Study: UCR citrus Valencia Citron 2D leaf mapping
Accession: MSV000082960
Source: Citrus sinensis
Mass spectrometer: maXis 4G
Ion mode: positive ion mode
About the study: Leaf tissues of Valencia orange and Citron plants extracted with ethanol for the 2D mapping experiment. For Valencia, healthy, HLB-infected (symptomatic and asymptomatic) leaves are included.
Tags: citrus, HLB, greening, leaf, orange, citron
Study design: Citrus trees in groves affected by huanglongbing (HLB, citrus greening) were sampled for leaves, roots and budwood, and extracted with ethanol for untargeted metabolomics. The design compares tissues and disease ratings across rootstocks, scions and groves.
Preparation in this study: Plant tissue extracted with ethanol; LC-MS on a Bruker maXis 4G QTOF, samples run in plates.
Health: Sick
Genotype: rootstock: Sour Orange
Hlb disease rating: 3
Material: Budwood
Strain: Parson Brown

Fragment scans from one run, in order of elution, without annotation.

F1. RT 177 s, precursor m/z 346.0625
98.977 ... 38 | 125.055 ... 69 |
143.002 ... 48 | 152.987 ... 60 |
169.008 ... 39 | 175.036 ... 64 |
177.007 ... 100 | 182.051 ... 74 |
183.028 ... 38 | 195.017 ... 42 |
212.007 ... 44 | 213.093 ... 52 |
228.058 ... 64 | 237.031 ... 86 |
293.068 ... 44 | 301.062 ... 45 |
308.017 ... 38 | 321.096 ... 60 |
329.130 ... 43 | 333.075 ... 70 |
336.302 ... 56 | 346.064 ... 86

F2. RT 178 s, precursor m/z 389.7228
86.095 ... 8 | 159.089 ... 4 |
161.099 ... 3 | 165.090 ... 4 |
169.102 ... 3 | 185.105 ... 5 |
207.069 ... 5 | 237.136 ... 4 |
252.082 ... 3 | 254.159 ... 7 |
336.139 ... 3 | 339.045 ... 3 |
340.206 ... 12 | 340.709 ... 4 |
341.196 ... 6 | 354.207 ... 8 |
354.703 ... 4 | 375.724 ... 14 |
376.239 ... 3 | 382.221 ... 4 |
388.024 ... 3 | 389.722 ... 100

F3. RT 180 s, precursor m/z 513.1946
137.063 ... 6 | 177.055 ... 3 |
191.071 ... 4 | 200.043 ... 3 |
205.085 ... 5 | 207.076 ... 3 |
247.096 ... 4 | 281.034 ... 4 |
299.081 ... 3 | 364.386 ... 4 |
374.095 ... 4 | 396.089 ... 5 |
409.146 ... 10 | 427.158 ... 69 |
428.161 ... 10 | 428.652 ... 4 |
435.188 ... 4 | 436.160 ... 3 |
437.129 ... 4 | 478.128 ... 3 |
510.688 ... 5 | 513.195 ... 100

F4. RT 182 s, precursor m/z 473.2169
84.082 ... 7 | 95.048 ... 9 |
161.057 ... 11 | 167.068 ... 10 |
171.118 ... 8 | 177.057 ... 11 |
211.116 ... 8 | 230.088 ... 11 |
233.110 ... 11 | 235.030 ... 10 |
251.144 ... 8 | 263.117 ... 7 |
268.106 ... 9 | 321.181 ... 21 |
367.193 ... 12 | 369.128 ... 12 |
369.209 ... 9 | 370.215 ... 11 |
395.181 ... 13 | 413.190 ... 16 |
427.207 ... 26 | 473.214 ... 100

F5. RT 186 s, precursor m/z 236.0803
93.067 ... 32 | 116.991 ... 9 |
121.101 ... 22 | 124.989 ... 10 |
131.083 ... 14 | 143.001 ... 30 |
148.807 ... 9 | 149.094 ... 100 |
150.100 ... 14 | 159.035 ... 9 |
161.012 ... 21 | 177.010 ... 10 |
179.021 ... 21 | 185.011 ... 13 |
189.005 ... 13 | 193.122 ... 11 |
202.069 ... 16 | 203.024 ... 48 |
219.049 ... 14 | 221.031 ... 30 |
226.043 ... 9 | 236.078 ... 44

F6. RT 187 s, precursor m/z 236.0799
81.033 ... 11 | 99.991 ... 20 |
121.062 ... 11 | 121.101 ... 100 |
142.999 ... 10 | 149.095 ... 60 |
151.034 ... 13 | 157.018 ... 9 |
159.167 ... 10 | 163.012 ... 10 |
179.025 ... 10 | 196.050 ... 11 |
202.091 ... 14 | 203.022 ... 44 |
203.936 ... 12 | 204.029 ... 12 |
210.938 ... 15 | 212.966 ... 15 |
216.955 ... 15 | 221.025 ... 31 |
231.923 ... 13 | 236.076 ... 24

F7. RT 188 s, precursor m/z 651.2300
127.041 ... 20 | 137.059 ... 100 |
137.998 ... 17 | 140.047 ... 20 |
145.048 ... 33 | 147.042 ... 17 |
167.073 ... 34 | 175.071 ... 22 |
207.063 ... 24 | 223.060 ... 57 |
279.097 ... 26 | 337.064 ... 19 |
337.107 ... 42 | 347.074 ... 59 |
367.104 ... 32 | 369.136 ... 17 |
385.124 ... 100 | 386.139 ... 24 |
421.117 ... 21 | 471.153 ... 91 |
648.204 ... 26 | 649.205 ... 25

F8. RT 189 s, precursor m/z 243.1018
131.048 ... 31 | 132.050 ... 13 |
145.064 ... 12 | 154.957 ... 8 |
155.061 ... 7 | 158.068 ... 4 |
158.992 ... 10 | 177.001 ... 5 |
185.057 ... 6 | 187.045 ... 12 |
189.054 ... 21 | 190.057 ... 33 |
191.061 ... 17 | 201.000 ... 11 |
202.059 ... 8 | 208.071 ... 11 |
210.220 ... 9 | 215.030 ... 6 |
215.064 ... 6 | 229.086 ... 6 |
243.099 ... 100

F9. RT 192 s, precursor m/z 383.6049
137.060 ... 30 | 140.003 ... 20 |
148.058 ... 25 | 149.059 ... 29 |
158.014 ... 50 | 167.067 ... 18 |
173.017 ... 18 | 204.016 ... 33 |
213.051 ... 33 | 222.029 ... 100 |
234.076 ... 16 | 274.036 ... 16 |
278.062 ... 16 | 299.132 ... 16 |
313.058 ... 16 | 318.077 ... 16 |
337.105 ... 19 | 339.086 ... 22 |
353.104 ... 19 | 365.103 ... 42 |
366.103 ... 68 | 367.077 ... 16

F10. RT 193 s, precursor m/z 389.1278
131.987 ... 15 | 147.082 ... 15 |
165.053 ... 16 | 174.224 ... 20 |
181.104 ... 15 | 204.057 ... 27 |
213.047 ... 15 | 231.053 ... 15 |
239.054 ... 19 | 255.066 ... 22 |
256.081 ... 27 | 265.087 ... 32 |
285.069 ... 58 | 294.078 ... 26 |
303.039 ... 15 | 307.091 ... 34 |
308.050 ... 15 | 336.918 ... 21 |
337.106 ... 100 | 364.084 ... 15 |
374.117 ... 17 | 387.153 ... 41

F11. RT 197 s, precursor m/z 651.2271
119.051 ... 16 | 133.028 ... 17 |
137.059 ... 100 | 138.061 ... 16 |
177.053 ... 58 | 201.055 ... 26 |
205.046 ... 18 | 207.064 ... 48 |
223.058 ... 19 | 233.053 ... 15 |
250.297 ... 16 | 302.062 ... 17 |
325.105 ... 40 | 337.100 ... 63 |
347.072 ... 31 | 355.113 ... 57 |
367.119 ... 18 | 385.128 ... 78 |
469.153 ... 22 | 471.145 ... 52 |
529.168 ... 28 | 601.330 ... 19

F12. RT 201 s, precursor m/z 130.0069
94.990 ... 33 | 97.009 ... 100 |
109.913 ... 52 | 124.969 ... 26 |
125.001 ... 33 | 127.019 ... 53 |
130.010 ... 71

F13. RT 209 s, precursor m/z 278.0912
81.068 ... 25 | 105.035 ... 22 |
105.069 ... 21 | 133.069 ... 16 |
143.001 ... 30 | 161.017 ... 25 |
161.092 ... 15 | 173.095 ... 25 |
176.996 ... 16 | 189.130 ... 28 |
198.962 ... 18 | 204.083 ... 18 |
214.063 ... 15 | 217.058 ... 34 |
226.068 ... 77 | 227.068 ... 25 |
229.053 ... 14 | 235.070 ... 100 |
244.074 ... 29 | 263.039 ... 17 |
269.083 ... 20 | 278.091 ... 31

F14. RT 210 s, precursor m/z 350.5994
137.061 ... 7 | 143.000 ... 13 |
158.996 ... 10 | 161.010 ... 8 |
179.022 ... 9 | 201.054 ... 10 |
203.022 ... 16 | 263.059 ... 16 |
265.087 ... 7 | 272.064 ... 28 |
278.064 ... 8 | 281.066 ... 37 |
287.066 ... 9 | 293.079 ... 10 |
307.096 ... 9 | 315.081 ... 100 |
316.083 ... 6 | 321.082 ... 6 |
324.085 ... 15 | 325.104 ... 30 |
330.087 ... 7 | 337.107 ... 10

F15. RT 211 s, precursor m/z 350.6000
158.996 ... 13 | 177.007 ... 12 |
203.022 ... 15 | 205.065 ... 7 |
209.041 ... 6 | 263.058 ... 15 |
272.061 ... 37 | 278.063 ... 5 |
281.068 ... 37 | 287.075 ... 7 |
290.060 ... 7 | 293.079 ... 6 |
305.080 ... 6 | 306.073 ... 5 |
307.092 ... 8 | 315.081 ... 100 |
316.081 ... 10 | 323.069 ... 8 |
324.086 ... 13 | 325.108 ... 25 |
330.085 ... 8 | 337.106 ... 12

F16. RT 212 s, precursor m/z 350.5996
137.055 ... 17 | 159.000 ... 11 |
177.009 ... 14 | 178.072 ... 11 |
185.008 ... 16 | 194.071 ... 14 |
209.046 ... 12 | 235.076 ... 13 |
248.047 ... 12 | 263.051 ... 25 |
272.064 ... 35 | 278.072 ... 16 |
281.064 ... 40 | 290.060 ... 20 |
291.757 ... 12 | 300.083 ... 21 |
315.084 ... 100 | 321.078 ... 18 |
325.106 ... 44 | 336.814 ... 12 |
337.109 ... 18 | 341.078 ... 14

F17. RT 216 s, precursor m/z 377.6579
193.075 ... 2 | 250.096 ... 2 |
277.114 ... 2 | 295.071 ... 2 |
305.133 ... 2 | 311.132 ... 2 |
320.142 ... 2 | 325.651 ... 2 |
333.142 ... 2 | 345.138 ... 2 |
348.654 ... 1 | 349.146 ... 2 |
354.653 ... 4 | 355.157 ... 2 |
359.651 ... 3 | 362.653 ... 7 |
363.154 ... 4 | 363.659 ... 2 |
368.654 ... 15 | 369.156 ... 9 |
371.184 ... 1 | 377.660 ... 100

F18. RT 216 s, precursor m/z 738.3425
207.070 ... 8 | 337.100 ... 3 |
362.660 ... 2 | 377.657 ... 11 |
378.157 ... 5 | 508.190 ... 3 |
599.605 ... 4 | 650.334 ... 4 |
668.192 ... 3 | 690.314 ... 4 |
692.344 ... 3 | 708.340 ... 6 |
710.356 ... 4 | 711.365 ... 4 |
719.360 ... 3 | 720.336 ... 7 |
721.352 ... 3 | 722.338 ... 2 |
735.332 ... 7 | 735.830 ... 9 |
736.348 ... 8 | 738.344 ... 100

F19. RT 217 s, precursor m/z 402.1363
105.033 ... 26 | 125.069 ... 21 |
153.055 ... 22 | 183.067 ... 16 |
203.023 ... 20 | 226.065 ... 35 |
235.073 ... 21 | 239.032 ... 16 |
264.101 ... 21 | 269.083 ... 100 |
277.082 ... 23 | 278.090 ... 30 |
280.077 ... 24 | 298.089 ... 28 |
307.096 ... 16 | 311.092 ... 27 |
319.939 ... 16 | 319.995 ... 18 |
335.145 ... 19 | 343.346 ... 16 |
350.116 ... 53 | 362.407 ... 18

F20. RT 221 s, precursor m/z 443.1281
150.065 ... 23 | 215.042 ... 32 |
244.020 ... 22 | 259.054 ... 29 |
286.064 ... 24 | 295.076 ... 48 |
305.077 ... 22 | 313.085 ... 46 |
323.066 ... 26 | 335.089 ... 28 |
340.088 ... 23 | 347.101 ... 37 |
353.099 ... 100 | 361.094 ... 26 |
362.103 ... 96 | 367.095 ... 30 |
367.933 ... 23 | 371.110 ... 22 |
382.111 ... 25 | 391.102 ... 22 |
425.122 ... 28 | 434.117 ... 61

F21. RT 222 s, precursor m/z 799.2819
137.060 ... 100 | 151.037 ... 13 |
151.077 ... 14 | 167.071 ... 70 |
177.054 ... 25 | 201.054 ... 49 |
207.065 ... 15 | 213.056 ... 19 |
303.125 ... 21 | 305.077 ... 13 |
315.126 ... 14 | 335.092 ... 14 |
337.102 ... 22 | 351.121 ... 31 |
353.104 ... 55 | 355.115 ... 32 |
367.116 ... 32 | 369.135 ... 38 |
515.164 ... 19 | 533.178 ... 69 |
534.171 ... 27 | 695.203 ... 15

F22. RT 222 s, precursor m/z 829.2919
137.058 ... 43 | 167.070 ... 82 |
191.069 ... 37 | 201.054 ... 76 |
207.063 ... 36 | 231.066 ... 37 |
322.080 ... 45 | 339.086 ... 28 |
353.102 ... 66 | 355.120 ... 60 |
365.099 ... 100 | 367.082 ... 32 |
383.112 ... 48 | 385.126 ... 57 |
395.112 ... 56 | 413.134 ... 28 |
414.126 ... 33 | 493.181 ... 43 |
528.168 ... 34 | 533.190 ... 30 |
563.192 ... 85 | 725.241 ... 36

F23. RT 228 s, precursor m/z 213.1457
84.958 ... 9 | 125.983 ... 14 |
133.979 ... 19 | 143.994 ... 13 |
145.003 ... 7 | 146.972 ... 7 |
158.071 ... 5 | 162.006 ... 19 |
166.986 ... 7 | 167.019 ... 7 |
167.047 ... 5 | 172.969 ... 9 |
185.021 ... 7 | 187.037 ... 5 |
190.001 ... 13 | 193.066 ... 9 |
195.136 ... 6 | 202.120 ... 7 |
204.031 ... 6 | 205.003 ... 8 |
213.143 ... 100

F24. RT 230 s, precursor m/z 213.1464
84.960 ... 25 | 125.985 ... 6 |
128.061 ... 5 | 142.985 ... 9 |
143.997 ... 18 | 161.034 ... 10 |
162.003 ... 13 | 165.995 ... 7 |
170.039 ... 8 | 172.949 ... 6 |
174.987 ... 14 | 183.914 ... 7 |
185.020 ... 6 | 195.133 ... 8 |
207.966 ... 8 | 213.147 ... 100

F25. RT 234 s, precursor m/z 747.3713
309.111 ... 5 | 368.671 ... 12 |
369.682 ... 5 | 374.674 ... 12 |
375.172 ... 9 | 376.658 ... 8 |
383.677 ... 100 | 384.177 ... 34 |
384.673 ... 15 | 600.272 ... 7 |
635.301 ... 5 | 635.345 ... 5 |
665.296 ... 5 | 704.373 ... 5 |
720.377 ... 8 | 721.382 ... 8 |
722.383 ... 19 | 723.383 ... 7 |
732.369 ... 32 | 733.374 ... 11 |
736.343 ... 6 | 747.373 ... 77

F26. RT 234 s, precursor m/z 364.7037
86.097 ... 100 | 136.073 ... 47 |
143.070 ... 11 | 150.065 ... 10 |
161.103 ... 10 | 184.066 ... 10 |
195.111 ... 21 | 217.032 ... 11 |
234.165 ... 12 | 289.906 ... 12 |
303.095 ... 10 | 308.121 ... 11 |
308.162 ... 22 | 328.008 ... 12 |
328.885 ... 16 | 329.892 ... 17 |
339.165 ... 41 | 341.231 ... 12 |
345.028 ... 12 | 354.172 ... 18 |
357.182 ... 18 | 359.246 ... 12

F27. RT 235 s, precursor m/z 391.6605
130.066 ... 19 | 137.063 ... 11 |
188.080 ... 13 | 201.089 ... 15 |
229.124 ... 11 | 232.242 ... 11 |
251.113 ... 30 | 254.016 ... 12 |
270.144 ... 19 | 276.892 ... 11 |
279.145 ... 37 | 291.186 ... 11 |
304.045 ... 12 | 345.135 ... 12 |
368.671 ... 10 | 369.150 ... 34 |
372.136 ... 11 | 376.662 ... 17 |
377.158 ... 12 | 378.160 ... 28 |
383.154 ... 21 | 391.666 ... 100

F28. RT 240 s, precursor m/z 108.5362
87.005 ... 60 | 95.008 ... 5 |
98.512 ... 100 | 98.574 ... 6 |
106.472 ... 11

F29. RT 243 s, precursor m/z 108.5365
87.003 ... 14 | 90.949 ... 3 |
98.512 ... 100

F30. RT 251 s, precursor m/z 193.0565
82.014 ... 16 | 107.048 ... 17 |
127.050 ... 32 | 128.019 ... 18 |
129.020 ... 19 | 135.044 ... 16 |
137.100 ... 20 | 158.058 ... 24 |
161.040 ... 63 | 170.042 ... 17 |
170.962 ... 34 | 171.039 ... 16 |
175.092 ... 24 | 176.069 ... 17 |
178.054 ... 16 | 181.022 ... 16 |
182.035 ... 20 | 184.091 ... 43 |
187.046 ... 17 | 188.966 ... 17 |
191.056 ... 31 | 193.057 ... 100

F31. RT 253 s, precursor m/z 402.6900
130.064 ... 11 | 131.068 ... 2 |
170.061 ... 1 | 189.054 ... 1 |
224.013 ... 1 | 256.139 ... 1 |
278.128 ... 1 | 303.138 ... 1 |
315.134 ... 1 | 323.154 ... 2 |
329.151 ... 1 | 339.169 ... 2 |
339.660 ... 2 | 353.168 ... 3 |
353.681 ... 1 | 360.182 ... 2 |
369.165 ... 1 | 380.177 ... 1 |
388.696 ... 3 | 389.703 ... 1 |
400.136 ... 1 | 402.690 ... 100

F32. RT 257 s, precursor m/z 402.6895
130.065 ... 13 | 142.063 ... 1 |
154.018 ... 1 | 240.094 ... 1 |
256.152 ... 1 | 261.109 ... 1 |
311.091 ... 1 | 311.169 ... 1 |
328.165 ... 1 | 332.148 ... 1 |
338.155 ... 2 | 340.162 ... 1 |
345.247 ... 1 | 349.060 ... 1 |
352.871 ... 1 | 353.173 ... 1 |
353.666 ... 1 | 366.165 ... 1 |
388.693 ... 4 | 389.188 ... 1 |
395.676 ... 1 | 402.691 ... 100

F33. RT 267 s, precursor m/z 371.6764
196.041 ... 1 | 204.089 ... 2 |
213.076 ... 2 | 257.108 ... 2 |
270.112 ... 2 | 287.121 ... 1 |
292.127 ... 1 | 303.146 ... 1 |
307.157 ... 2 | 314.152 ... 2 |
322.156 ... 1 | 326.668 ... 2 |
327.652 ... 14 | 328.151 ... 3 |
328.651 ... 1 | 329.121 ... 1 |
340.659 ... 4 | 349.666 ... 7 |
350.158 ... 2 | 355.216 ... 1 |
362.673 ... 4 | 371.677 ... 100

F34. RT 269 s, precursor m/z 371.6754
111.025 ... 9 | 177.051 ... 9 |
205.115 ... 6 | 212.103 ... 9 |
242.116 ... 8 | 259.122 ... 14 |
299.145 ... 7 | 324.383 ... 7 |
328.375 ... 7 | 329.848 ... 12 |
337.189 ... 7 | 341.153 ... 12 |
341.662 ... 7 | 341.849 ... 7 |
343.082 ... 28 | 344.091 ... 10 |
344.650 ... 7 | 349.655 ... 10 |
350.974 ... 7 | 351.162 ... 6 |
362.673 ... 7 | 371.674 ... 100

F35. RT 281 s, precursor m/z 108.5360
87.005 ... 6 | 96.009 ... 27 |
97.515 ... 16 | 98.512 ... 100 |
99.953 ... 6

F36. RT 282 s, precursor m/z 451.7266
130.064 ... 7 | 131.072 ... 4 |
162.035 ... 3 | 221.096 ... 3 |
228.099 ... 4 | 234.891 ... 4 |
294.148 ... 6 | 296.130 ... 7 |
310.930 ... 4 | 359.142 ... 3 |
369.220 ... 4 | 377.150 ... 4 |
402.715 ... 9 | 404.206 ... 4 |
404.856 ... 7 | 407.209 ... 4 |
411.914 ... 3 | 427.681 ... 3 |
429.161 ... 4 | 438.233 ... 4 |
450.104 ... 4 | 451.727 ... 100

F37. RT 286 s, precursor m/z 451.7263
179.058 ... 5 | 225.112 ... 6 |
232.029 ... 5 | 284.116 ... 6 |
309.862 ... 8 | 316.172 ... 14 |
317.656 ... 7 | 324.143 ... 6 |
330.074 ... 6 | 345.671 ... 9 |
354.692 ... 7 | 363.681 ... 8 |
370.887 ... 7 | 371.888 ... 6 |
381.107 ... 7 | 382.880 ... 5 |
385.697 ... 6 | 389.823 ... 6 |
400.840 ... 7 | 402.205 ... 8 |
437.731 ... 13 | 451.728 ... 100

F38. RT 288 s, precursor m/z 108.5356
78.000 ... 24 | 86.007 ... 59 |
87.004 ... 100 | 96.005 ... 86

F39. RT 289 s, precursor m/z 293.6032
95.087 ... 14 | 107.086 ... 14 |
128.981 ... 14 | 137.055 ... 14 |
143.036 ... 15 | 150.125 ... 15 |
189.065 ... 15 | 192.077 ... 12 |
200.131 ... 26 | 206.075 ... 17 |
223.108 ... 17 | 238.087 ... 14 |
244.055 ... 13 | 248.998 ... 15 |
252.145 ... 17 | 253.024 ... 13 |
257.963 ... 13 | 265.070 ... 12 |
266.163 ... 15 | 282.094 ... 100 |
285.098 ... 17 | 290.096 ... 15

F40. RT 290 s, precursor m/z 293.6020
121.097 ... 11 | 165.090 ... 9 |
173.010 ... 7 | 191.009 ... 8 |
197.079 ... 7 | 209.991 ... 6 |
216.094 ... 12 | 228.099 ... 9 |
232.917 ... 7 | 236.085 ... 9 |
241.794 ... 12 | 251.069 ... 11 |
255.079 ... 10 | 255.141 ... 7 |
259.069 ... 7 | 268.950 ... 11 |
269.081 ... 11 | 269.915 ... 7 |
282.095 ... 100 | 284.809 ... 9 |
284.947 ... 8 | 291.102 ... 7

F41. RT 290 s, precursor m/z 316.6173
95.011 ... 5 | 121.064 ... 4 |
140.908 ... 3 | 149.060 ... 13 |
150.062 ... 3 | 198.086 ... 3 |
202.077 ... 3 | 203.070 ... 3 |
216.078 ... 5 | 228.078 ... 5 |
237.041 ... 3 | 241.039 ... 4 |
246.084 ... 6 | 260.098 ... 6 |
273.090 ... 14 | 282.093 ... 100 |
283.095 ... 6 | 284.087 ... 3 |
291.101 ... 7 | 294.106 ... 12 |
305.110 ... 3 | 315.083 ... 3

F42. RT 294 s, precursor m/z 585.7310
130.065 ... 19 | 135.121 ... 5 |
159.096 ... 5 | 170.062 ... 9 |
177.052 ... 5 | 224.914 ... 5 |
228.071 ... 4 | 262.087 ... 4 |
392.146 ... 4 | 414.203 ... 5 |
423.372 ... 5 | 444.703 ... 6 |
457.673 ... 5 | 495.182 ... 6 |
496.787 ... 4 | 500.157 ... 5 |
505.211 ... 5 | 506.798 ... 5 |
508.205 ... 5 | 514.750 ... 5 |
577.229 ... 5 | 585.731 ... 100

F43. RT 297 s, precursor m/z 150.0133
80.949 ... 11 | 110.007 ... 8 |
127.987 ... 15 | 131.999 ... 8 |
132.928 ... 14 | 150.013 ... 100

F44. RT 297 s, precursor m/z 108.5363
87.002 ... 100 | 96.009 ... 80 |
98.015 ... 76 | 98.999 ... 27 |
105.017 ... 42 | 106.864 ... 31

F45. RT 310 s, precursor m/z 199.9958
81.072 ... 8 | 106.996 ... 12 |
116.931 ... 7 | 116.976 ... 15 |
125.004 ... 9 | 128.063 ... 12 |
155.978 ... 11 | 157.985 ... 13 |
176.014 ... 61 | 176.044 ... 11 |
176.979 ... 34 | 177.049 ... 9 |
177.974 ... 8 | 178.054 ... 11 |
178.122 ... 9 | 181.989 ... 14 |
182.017 ... 10 | 194.991 ... 22 |
195.056 ... 12 | 196.000 ... 7 |
196.980 ... 8 | 199.995 ... 100

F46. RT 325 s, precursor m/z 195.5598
89.060 ... 5 | 135.042 ... 11 |
151.076 ... 6 | 151.144 ... 6 |
152.032 ... 15 | 153.095 ... 7 |
155.068 ... 7 | 161.037 ... 23 |
170.041 ... 100 | 173.043 ... 10 |
174.974 ... 13 | 179.005 ... 20 |
179.048 ... 75 | 181.039 ... 7 |
182.027 ... 9 | 182.051 ... 27 |
184.052 ... 28 | 185.239 ... 7 |
188.974 ... 10 | 192.095 ... 11 |
192.984 ... 7 | 193.058 ... 42

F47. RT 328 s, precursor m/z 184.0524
81.067 ... 4 | 97.970 ... 10 |
115.029 ... 5 | 131.975 ... 7 |
134.015 ... 6 | 141.066 ... 4 |
141.959 ... 15 | 144.989 ... 4 |
152.005 ... 4 | 152.033 ... 36 |
155.086 ... 8 | 159.965 ... 11 |
161.035 ... 62 | 161.184 ... 7 |
161.881 ... 5 | 170.041 ... 100 |
171.041 ... 6 | 172.802 ... 5 |
177.980 ... 17 | 179.048 ... 49 |
182.051 ... 15 | 184.051 ... 10

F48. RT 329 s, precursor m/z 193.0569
115.014 ... 11 | 123.010 ... 8 |
124.034 ... 9 | 129.030 ... 12 |
134.889 ... 6 | 141.069 ... 6 |
147.043 ... 10 | 155.079 ... 5 |
160.013 ... 8 | 161.014 ... 8 |
161.036 ... 92 | 168.042 ... 12 |
169.071 ... 7 | 170.040 ... 100 |
171.081 ... 7 | 179.050 ... 18 |
179.087 ... 5 | 180.053 ... 10 |
183.081 ... 6 | 184.231 ... 7 |
191.054 ... 39 | 193.057 ... 29

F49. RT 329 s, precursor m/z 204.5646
108.960 ... 27 | 115.997 ... 26 |
119.089 ... 55 | 126.956 ... 35 |
152.030 ... 49 | 153.999 ... 38 |
155.093 ... 37 | 160.021 ... 40 |
161.033 ... 49 | 163.001 ... 30 |
167.041 ... 31 | 168.047 ... 29 |
169.025 ... 33 | 170.042 ... 31 |
172.025 ... 52 | 181.037 ... 42 |
185.060 ... 58 | 186.923 ... 27 |
187.062 ... 32 | 191.052 ... 32 |
192.038 ... 100 | 193.062 ... 93

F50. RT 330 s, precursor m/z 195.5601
115.054 ... 9 | 142.077 ... 9 |
147.148 ... 8 | 150.014 ... 11 |
151.980 ... 11 | 152.063 ... 15 |
155.091 ... 22 | 161.036 ... 69 |
166.072 ... 9 | 169.986 ... 12 |
170.043 ... 100 | 173.045 ... 12 |
174.943 ... 9 | 174.979 ... 14 |
175.051 ... 13 | 179.047 ... 62 |
182.035 ... 11 | 182.054 ... 15 |
184.053 ... 12 | 186.105 ... 10 |
191.939 ... 9 | 193.058 ... 59

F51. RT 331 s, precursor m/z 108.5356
87.004 ... 34 | 96.010 ... 100 |
99.012 ... 44 | 105.012 ... 38

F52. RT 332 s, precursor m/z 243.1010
131.047 ... 17 | 134.940 ... 7 |
135.006 ... 8 | 144.049 ... 8 |
145.067 ... 9 | 157.065 ... 8 |
173.062 ... 17 | 175.041 ... 15 |
179.003 ... 11 | 185.063 ... 9 |
187.041 ... 16 | 189.050 ... 26 |
196.085 ... 8 | 200.946 ... 8 |
201.060 ... 16 | 203.073 ... 8 |
212.079 ... 8 | 213.058 ... 20 |
213.937 ... 8 | 239.014 ... 11 |
239.941 ... 10 | 243.098 ... 100

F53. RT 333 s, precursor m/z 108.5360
86.509 ... 7 | 87.006 ... 22 |
96.008 ... 8 | 97.516 ... 18 |
98.512 ... 100

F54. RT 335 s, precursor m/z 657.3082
267.116 ... 5 | 352.788 ... 6 |
374.205 ... 6 | 374.383 ... 6 |
413.181 ... 20 | 414.185 ... 12 |
435.196 ... 7 | 437.107 ... 6 |
452.960 ... 5 | 453.206 ... 13 |
469.827 ... 6 | 477.725 ... 7 |
495.821 ... 6 | 512.786 ... 5 |
524.942 ... 6 | 579.945 ... 6 |
611.035 ... 8 | 613.748 ... 7 |
647.059 ... 6 | 652.309 ... 7 |
654.573 ... 5 | 657.313 ... 100

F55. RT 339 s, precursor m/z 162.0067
91.055 ... 69 | 102.969 ... 88 |
104.011 ... 100 | 105.031 ... 72 |
107.085 ... 72 | 109.098 ... 53 |
116.992 ... 100 | 118.045 ... 37 |
129.027 ... 62 | 137.035 ... 66 |
138.033 ... 84 | 142.988 ... 72 |
147.033 ... 78 | 148.042 ... 91 |
149.016 ... 59 | 152.031 ... 84 |
156.043 ... 97 | 162.005 ... 84

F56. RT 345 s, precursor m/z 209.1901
83.087 ... 10 | 84.959 ... 32 |
95.085 ... 8 | 125.094 ... 10 |
125.987 ... 26 | 143.997 ... 28 |
153.125 ... 39 | 156.974 ... 10 |
162.000 ... 21 | 164.003 ... 10 |
174.175 ... 9 | 174.985 ... 14 |
176.044 ... 25 | 176.973 ... 13 |
177.822 ... 15 | 183.117 ... 10 |
184.968 ... 41 | 185.048 ... 12 |
189.059 ... 15 | 194.046 ... 18 |
206.051 ... 12 | 209.192 ... 100

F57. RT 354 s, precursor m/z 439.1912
105.073 ... 8 | 186.988 ... 8 |
279.194 ... 7 | 279.886 ... 7 |
293.002 ... 7 | 306.953 ... 7 |
320.876 ... 7 | 340.895 ... 9 |
345.133 ... 7 | 350.866 ... 8 |
350.923 ... 11 | 379.864 ... 8 |
398.361 ... 8 | 398.404 ... 8 |
398.871 ... 11 | 403.251 ... 7 |
408.179 ... 8 | 410.841 ... 8 |
416.878 ... 10 | 417.918 ... 11 |
420.510 ... 7 | 439.189 ... 100

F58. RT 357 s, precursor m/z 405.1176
169.060 ... 8 | 195.013 ... 7 |
232.940 ... 8 | 235.094 ... 8 |
238.895 ... 8 | 245.082 ... 8 |
250.943 ... 7 | 262.081 ... 8 |
303.080 ... 9 | 328.046 ... 9 |
332.058 ... 17 | 337.891 ... 7 |
347.073 ... 21 | 347.337 ... 14 |
349.869 ... 16 | 354.023 ... 8 |
354.867 ... 7 | 357.058 ... 10 |
372.845 ... 7 | 375.071 ... 14 |
390.086 ... 15 | 405.122 ... 100

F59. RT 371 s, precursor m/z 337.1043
95.086 ... 3 | 123.114 ... 4 |
140.001 ... 2 | 161.127 ... 3 |
213.052 ... 3 | 229.082 ... 3 |
236.975 ... 2 | 267.057 ... 3 |
291.101 ... 3 | 294.912 ... 5 |
294.940 ... 3 | 295.911 ... 2 |
303.054 ... 4 | 310.065 ... 2 |
310.101 ... 3 | 311.909 ... 3 |
312.928 ... 5 | 313.916 ... 3 |
316.898 ... 3 | 335.144 ... 3 |
335.218 ... 20 | 337.104 ... 100

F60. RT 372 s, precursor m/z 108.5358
86.988 ... 30 | 87.007 ... 74 |
93.000 ... 38 | 96.009 ... 100 |
106.036 ... 41
